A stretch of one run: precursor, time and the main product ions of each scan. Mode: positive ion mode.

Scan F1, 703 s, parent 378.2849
strong (>30%): 294.1948 333.2806 360.3689 361.4352
medium (5-30%): 137.1107 141.0517 176.1799 206.2498 259.1835 284.2898 293.2688 295.2014 298.2920 315.3415 318.3499 321.3776 344.0288 355.1431

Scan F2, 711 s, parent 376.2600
strong (>30%): 292.1870 293.2560 306.1376 358.3496 359.2589
medium (5-30%): 126.9321 171.1815 203.0586 208.9423 259.7818 271.2674 291.0976 302.2410 313.2561 317.1166 320.3717 331.2543 341.2599

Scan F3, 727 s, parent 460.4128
strong (>30%): 321.2618 348.2704
medium (5-30%): 140.0414 347.3078 349.2298 442.3850 443.4066
weak (<5%): 397.2345 403.3347 404.2556 451.7053

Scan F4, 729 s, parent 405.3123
strong (>30%): 169.1194 170.0612 387.2962
medium (5-30%): 247.1842 265.2079 331.2601 347.3827 349.2166 361.2599 369.3922 388.3405 396.7764
weak (<5%): 148.9589 237.2456 279.2290 345.2728 360.2421 363.3044

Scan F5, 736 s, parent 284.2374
strong (>30%): 256.2314 266.2125 267.2092
medium (5-30%): 127.0942 152.1435 158.0413 186.1128 199.1700 207.2195 225.2225 226.1749 227.1821 228.2139 238.1703 239.2316 242.1237 248.2596 249.2203

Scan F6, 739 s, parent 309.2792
strong (>30%): 291.2340
medium (5-30%): 109.0990 149.1245 151.0498 189.1430 195.1311 208.1369 221.0681 253.2735 273.3378 277.2407
weak (<5%): 123.1553 137.0975 163.1394 167.0794 233.2884 263.2798 281.2612

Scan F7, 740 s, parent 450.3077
strong (>30%): 392.2487
medium (5-30%): 365.1190 377.2226 390.1256 404.4181 405.3408 406.2213 432.4451 433.4474 438.8356
weak (<5%): 288.3486 311.1844 366.4083 374.9610 422.7693 431.4516 434.2133 441.6657

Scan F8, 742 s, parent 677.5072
strong (>30%): 538.4639 565.4628
medium (5-30%): 362.3565 474.4831 539.6382 572.5474 575.4731 630.6605 643.6447 645.5742 659.4768
weak (<5%): 140.0289 426.3857 460.4885 464.4208 506.4232 556.4879 576.5789

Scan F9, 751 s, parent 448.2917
strong (>30%): 390.2867
medium (5-30%): 364.3552 420.4198 430.3272 432.2496
weak (<5%): 289.9945 385.6506 392.3682 403.3295 404.3411 431.3358 439.3831 440.1216

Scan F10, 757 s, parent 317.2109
strong (>30%): 135.0804 149.0597 191.1062 317.2091
medium (5-30%): 121.0283 135.1164 149.0962 151.0750 153.1274 163.0750 215.1066 233.1170 261.1487 271.2058 289.2168 299.1988
weak (<5%): 107.0493 121.1011

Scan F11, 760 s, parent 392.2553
strong (>30%): 307.1844 308.1897
medium (5-30%): 207.1133 306.1808 374.2440
weak (<5%): 309.1727

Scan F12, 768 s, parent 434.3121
strong (>30%): 376.3406 377.2193 416.3827 417.2677 425.8509
medium (5-30%): 181.2282 273.2582 295.0692 296.1768 305.2655 306.2462 321.1210 347.1953 349.1167 375.3746 389.3060 402.3303 415.2702

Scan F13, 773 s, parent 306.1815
strong (>30%): 148.9090 223.1712 248.2848 278.2458 288.2442
medium (5-30%): 125.9723 176.2023 184.2103 219.1222 221.1427 222.1486 229.1295 232.2357 246.2052 250.2147 255.1791 289.2755 291.1164

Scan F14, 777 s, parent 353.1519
strong (>30%): 295.1579 335.3010
medium (5-30%): 209.1267 231.2310 237.1909 241.2439 279.1681 293.2985 297.2023 307.3583 317.3206 325.3926 336.4018
weak (<5%): 123.0355 148.9273 179.1899 233.1284 270.0734

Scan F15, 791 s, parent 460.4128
strong (>30%): 348.2966
medium (5-30%): 140.1366 321.2538 347.3817 349.3314 404.3015 442.3493 443.3535
weak (<5%): 339.2943 375.1971 397.2611 403.2695

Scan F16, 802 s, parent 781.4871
strong (>30%): 390.2318
medium (5-30%): 442.2286 519.5768 655.1573 682.4791 694.5344 708.2894 738.0076 763.6126 764.4807 767.0062
weak (<5%): 309.1640 374.2513 443.5433 591.7225 594.4495 706.9090 747.6593

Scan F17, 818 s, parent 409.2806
strong (>30%): 349.3702 391.4086
medium (5-30%): 155.0135 191.1567 195.2135 271.1534 287.2151 307.2831 321.3157 335.3257 350.0857 351.4193 352.9447 363.3638 367.3419 392.3307
weak (<5%): 255.0054 364.3275

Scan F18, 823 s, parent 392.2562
strong (>30%): 306.1818 307.1846 308.1879
medium (5-30%): 374.2438

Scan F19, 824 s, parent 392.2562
strong (>30%): 307.2159 308.1864 374.2791
medium (5-30%): 289.2070 306.2136 363.2809
weak (<5%): 223.0852 224.0764 290.1761 309.1382

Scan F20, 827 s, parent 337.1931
strong (>30%): 319.2555
medium (5-30%): 177.2220 193.2269 195.1245 209.1734 251.1909 263.2521 277.2679 281.1495 283.2250 295.3000 301.3182 309.1993
weak (<5%): 123.1290 148.9790 151.1805 235.2388 237.1731

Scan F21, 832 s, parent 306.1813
strong (>30%): 183.1224 184.2077 222.1033 223.0781 288.2896
medium (5-30%): 113.1322 139.1852 151.1938 164.1762 165.1889 221.0594 224.1825 233.8486 246.2581 250.2436 261.2652 278.2173 289.0794

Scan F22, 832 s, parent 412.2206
strong (>30%): 355.1506 356.1581 412.2206
medium (5-30%): 313.1524
weak (<5%): 257.0900 328.1638 369.2146

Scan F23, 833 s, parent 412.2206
strong (>30%): 355.1600 356.1843
medium (5-30%): 313.1515 369.2394 394.2146
weak (<5%): 357.1082 395.2838

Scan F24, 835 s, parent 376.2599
strong (>30%): 358.2379
medium (5-30%): 98.1068 293.1880 331.2285 359.2957
weak (<5%): 148.9872 199.2046 209.1894 236.1850 302.2247 316.1818 320.1512 326.8116 334.3510 348.2318

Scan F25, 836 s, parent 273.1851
strong (>30%): 217.0538 255.1454
medium (5-30%): 149.0370 151.1595 175.1163 189.1587 203.1061 215.0519 231.2047 241.1743
weak (<5%): 147.0877 167.0595 209.1470 213.1046 227.1305 229.1957 245.1776 256.1880

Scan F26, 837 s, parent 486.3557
strong (>30%): 399.3964 468.4130 469.3858
medium (5-30%): 117.0806 123.0925 141.0115 167.0236 323.4001 351.2159 355.7082 401.1801 401.7929 423.3590 450.0399 470.1144 477.6594
weak (<5%): 204.9728 429.3265

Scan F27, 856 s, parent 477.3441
strong (>30%): 102.1275
medium (5-30%): 128.9539 363.2804 364.2576 365.2602 432.3235
weak (<5%): 97.0671 160.0319 167.1066 188.9013 232.0099 261.9125 354.9971 416.7681

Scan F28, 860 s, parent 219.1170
strong (>30%): 90.9840 135.1686 141.1217 149.1325 201.1707
medium (5-30%): 97.1140 107.0247 121.1238 123.0523 145.1540 147.1942 151.1801 159.0355 163.9188 173.8087 178.1303 191.1947
weak (<5%): 165.1280

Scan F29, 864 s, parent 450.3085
strong (>30%): 392.2817
medium (5-30%): 386.8848 390.1115 391.2939 432.3556 433.4262
weak (<5%): 128.9646 306.0841 365.3172 376.3641 377.2528 394.1689 404.2986 405.3083 407.8883 414.3696 418.3259 441.3463

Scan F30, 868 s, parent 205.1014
strong (>30%): 109.1418 135.0982 145.0899 149.0722 163.1198 163.9724 186.9703 198.2335 201.0968
medium (5-30%): 97.1279 107.1009

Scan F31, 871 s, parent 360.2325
strong (>30%): 94.8652 111.8830 184.1470 225.2809 225.9205 236.8180 318.8502 319.3308 356.1982

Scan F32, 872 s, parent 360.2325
strong (>30%): 133.1481 165.0928 197.2225 275.0645 303.3318 304.1995 315.2494 324.3492 342.2217 343.1857
medium (5-30%): 185.0271 211.0804 223.2845 259.1656 272.0646 281.3435 301.2417 302.2352

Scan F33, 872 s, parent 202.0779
strong (>30%): 202.0781
medium (5-30%): 142.1592

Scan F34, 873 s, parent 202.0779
strong (>30%): 142.2009 184.2259 185.2115
medium (5-30%): 114.2683
weak (<5%): 104.1083

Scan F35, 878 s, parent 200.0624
strong (>30%): 200.0623
medium (5-30%): 200.2014 200.2374
weak (<5%): 199.0547 199.0737 199.1118 199.1493 199.1778 199.9975 200.0060 200.0143 200.0224 200.0313 200.1016 200.1242 200.1350 200.1613

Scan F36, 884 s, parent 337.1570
strong (>30%): 281.0781 319.2570
medium (5-30%): 149.0722 179.0218 193.0653 194.9548 209.1558 223.1514 263.2274 279.2630 291.2766 292.2562 295.2889 301.1604
weak (<5%): 123.0529 207.0539 211.1468 261.1439

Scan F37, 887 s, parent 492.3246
strong (>30%): 474.3545 475.3308
medium (5-30%): 418.1591 447.3816 483.9661
weak (<5%): 225.0734 400.1276 419.2658 429.2857 432.4304 435.2479 436.3326 472.1232 476.1546

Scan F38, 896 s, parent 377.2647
strong (>30%): 359.4009
medium (5-30%): 149.0291 195.1303 205.1967 219.1382 227.2289 251.2172 255.1823 279.2556 289.3460 313.2903 319.3629 331.3985 333.4017 335.3546 341.3776 345.3932 360.3507

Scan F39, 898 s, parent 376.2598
strong (>30%): 293.2099 358.3448 359.4256
medium (5-30%): 209.1805 233.1913 234.2559 244.0978 277.9373 289.3174 294.1630 302.2995 313.2957 320.3100 321.1184 330.1981 332.2218 341.3513 348.3829

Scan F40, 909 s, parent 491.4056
strong (>30%): 435.2878 473.3151 483.0616
medium (5-30%): 175.1506 269.1353 332.9942 341.3198 379.4433 406.2785 427.3174 431.2280 433.3430 446.3705 455.4625 463.3781 474.4137 475.0225 482.0325

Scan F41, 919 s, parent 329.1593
strong (>30%): 98.9840 245.1176 268.2635
medium (5-30%): 128.9530 149.0600 174.9924 176.9893 183.0617 187.1116 203.1081 209.0962 226.8864 311.2018
weak (<5%): 94.0386 135.0813 156.0054 195.0168 269.1923

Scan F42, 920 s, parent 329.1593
strong (>30%): 253.0082 269.0976 273.0167
medium (5-30%): 149.0739 187.1461 213.0489 217.0090 245.1226 251.0475 259.2678 268.2502 284.2256 311.2094 312.3221
weak (<5%): 157.0444 207.0989 255.1877 283.2276

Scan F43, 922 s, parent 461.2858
strong (>30%): 321.2509 348.2873 443.2368
medium (5-30%): 233.2404 249.2606 271.2573 341.2630 347.4283 349.4247 351.0040 374.3260 401.3467 403.4095 405.2974 415.3460 416.3354 417.2195 444.3007

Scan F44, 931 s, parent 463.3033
strong (>30%): 405.2929 445.3307 446.2763 454.8412
medium (5-30%): 370.9507 376.2012
weak (<5%): 222.0777 249.2942 323.1935 325.1649 347.2458 351.2074 379.3594 383.3882 387.2244 407.2810 417.4958 427.4778

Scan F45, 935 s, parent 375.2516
strong (>30%): 291.1944 375.2513
medium (5-30%): 255.2325 274.1681 318.1815
weak (<5%): 207.1366 256.2351 259.1440 292.1792 332.2322

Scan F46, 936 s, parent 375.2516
strong (>30%): 274.1540 291.1626
medium (5-30%): 217.0517 231.1446 259.1628 292.2500 293.1254 302.2156 317.1939 318.1466 331.3351 357.2403 358.2661
weak (<5%): 205.1259 253.2125 319.3240 339.4035 347.3377

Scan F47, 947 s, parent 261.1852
strong (>30%): 149.1404 163.0642 177.1781 243.2038
medium (5-30%): 107.0395 135.0411 175.0736 187.1784 191.1562 201.1277 203.2476 205.2141 217.1659
weak (<5%): 89.0289 113.1225 139.1622 173.1643 182.1242

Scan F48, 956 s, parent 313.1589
strong (>30%): 217.1199 295.2079
medium (5-30%): 91.0207 149.0326 235.2168 257.1076
weak (<5%): 191.1474 234.2639 253.2081 267.2886 271.3161 294.2908 296.3680

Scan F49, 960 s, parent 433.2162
strong (>30%): 193.1012
medium (5-30%): 98.9839 105.0333 115.0541
weak (<5%): 210.9508

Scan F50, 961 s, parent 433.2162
strong (>30%): 104.9507 309.2334 415.2866
medium (5-30%): 193.1667 321.0431 323.0403 375.4010 414.3669 416.3203 424.2489 425.1535
weak (<5%): 207.2379 293.1967 295.2693 307.2032 313.1865 387.4751 388.3717

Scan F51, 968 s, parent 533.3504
strong (>30%): 413.2999 428.5096 459.2547 461.4145 473.1556 475.4888 515.3403 516.4203
medium (5-30%): 236.1732 327.2424 377.3112 401.3671 421.4108 443.3210 451.3758 477.3412 488.4769 512.4296

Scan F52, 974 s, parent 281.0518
strong (>30%): 263.2118
medium (5-30%): 123.0975 155.0674 165.1247 223.2654 235.2184 245.2362
weak (<5%): 97.0213 111.0494 137.0327 151.1216 153.1734 167.0948 169.1534 179.1531 211.2518 249.1743 253.2501

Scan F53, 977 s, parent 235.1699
strong (>30%): 118.0748 179.1302 217.1609
medium (5-30%): 106.8776 109.0736 123.0681 135.0857 137.1216 151.1489 161.1385 165.0879 175.0701 177.2192 189.1521 193.1529
weak (<5%): 128.0656 132.0523 167.0629

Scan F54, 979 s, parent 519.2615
strong (>30%): 379.2987 459.4524 461.4513 463.3207 501.3758
medium (5-30%): 197.1799 218.1978 289.1799 335.1758 365.1947 391.2904 406.4569 421.3387 432.4951 433.3969 474.4531 475.2366 476.6761

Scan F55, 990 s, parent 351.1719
strong (>30%): 333.3237
medium (5-30%): 101.0844 135.0375 147.1347 151.1541 189.1895 191.1817 197.0314 207.2650 225.1394 233.2028 245.2340 278.3014 293.3293 295.2609 305.2991 319.3955 334.3740

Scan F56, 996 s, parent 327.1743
strong (>30%): 169.0595 207.0663
medium (5-30%): 70.0040 205.1473 214.1772 225.1463 249.1348 251.0685 267.2100 309.2732
weak (<5%): 113.0795 151.1566 155.0823 170.1199 239.2043 271.1454 291.3324 308.2383

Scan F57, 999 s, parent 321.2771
strong (>30%): 209.1375 303.2482
medium (5-30%): 123.0564 149.1882 163.1411 177.1334 261.2836 263.2426 275.3336 279.2704 285.2939 304.1580
weak (<5%): 109.0792 153.1176 193.1826 210.1795 235.2556 277.2473

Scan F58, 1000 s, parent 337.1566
strong (>30%): 337.1558
weak (<5%): 91.9561 95.0854 97.1006 109.1006 121.1008 123.1166 135.0812 137.9995 149.1335 166.8242 191.1791 192.0789 230.9678 249.7916 301.2512 307.1751 319.2625

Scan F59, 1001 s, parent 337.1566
strong (>30%): 319.2283
medium (5-30%): 155.0813 167.0907 207.0453 221.2531 263.3075 281.1754 291.2256 295.2813 301.2547
weak (<5%): 95.0878 178.9406 203.1362 235.2097 237.2299 251.2064 277.2815 303.1837

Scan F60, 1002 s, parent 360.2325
strong (>30%): 302.1864 315.3242 342.3889 343.3013
medium (5-30%): 118.9924 173.1336 193.1882 212.1051 227.1932 229.1991 245.1993 260.1243 262.3098 275.1850 297.0670 300.7793 325.1122 344.3236

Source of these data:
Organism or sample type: Homo sapiens
Instrument: LTQ Orbitrap Velos
Time: 0 h
Treatment: icMERS-CoV infection
Material: primary lung fibroblasts
Method: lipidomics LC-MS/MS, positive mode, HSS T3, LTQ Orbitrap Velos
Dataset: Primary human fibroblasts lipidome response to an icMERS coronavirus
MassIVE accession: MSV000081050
